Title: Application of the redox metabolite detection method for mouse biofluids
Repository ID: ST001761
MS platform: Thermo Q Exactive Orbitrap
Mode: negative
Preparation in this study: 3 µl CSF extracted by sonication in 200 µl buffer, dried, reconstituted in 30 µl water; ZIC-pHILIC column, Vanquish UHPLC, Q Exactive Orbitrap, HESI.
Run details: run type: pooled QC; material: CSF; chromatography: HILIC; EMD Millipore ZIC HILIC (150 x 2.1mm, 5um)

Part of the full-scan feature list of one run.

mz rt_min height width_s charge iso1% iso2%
134.047 1.14 2.4e4 11 - - -
96.009 1.14 2.3e4 95 - - -
180.989 1.14 2.0e4 29 - - -
112.040 1.14 2.0e4 36 - - -
277.217 1.14 1.9e4 7 - - -
94.984 1.19 2.2e4 23 - - -
86.025 1.19 2.0e4 35 - - -
96.977 1.21 1.1e5 11 - - -
183.139 1.21 2.1e4 29 - - -
121.041 1.21 1.8e4 6 - - -
283.256 1.24 3.2e4 54 - - -
116.035 1.24 2.6e4 33 - - -
149.995 1.24 2.3e4 27 - - -
77.970 1.24 2.1e4 11 - - -
169.087 1.29 4.1e4 26 - - -
166.015 1.29 2.0e4 11 - - -
89.024 1.31 2.6e5 9 - - -
151.040 1.34 1.3e5 33 1 11 -
122.968 1.34 9.6e4 198 - - -
125.024 1.34 2.2e4 38 - - -
244.985 1.34 2.1e4 12 - - -
295.264 1.34 2.1e4 15 - - -
114.020 1.34 2.1e4 42 - - -
212.075 1.34 1.8e4 6 - - -
147.030 1.39 1.3e5 21 - - -
94.993 1.39 4.0e4 12 - - -
125.097 1.39 2.1e4 41 - - -
78.967 1.39 2.0e4 39 - - -
151.051 1.39 1.9e4 6 - - -
145.087 1.39 1.8e4 14 - - -
213.143 1.41 2.3e4 12 - - -
236.174 1.41 2.2e4 3 - - -
225.150 1.41 2.0e4 3 - - -
163.077 1.41 1.9e4 32 - - -
76.970 1.44 2.7e5 5 - - -
89.024 1.44 2.6e5 6 - - -
96.977 1.44 1.2e5 39 - - -
94.984 1.44 2.3e4 8 - - -
166.066 1.44 2.0e4 8 - - -
134.047 1.46 3.0e4 20 - - -
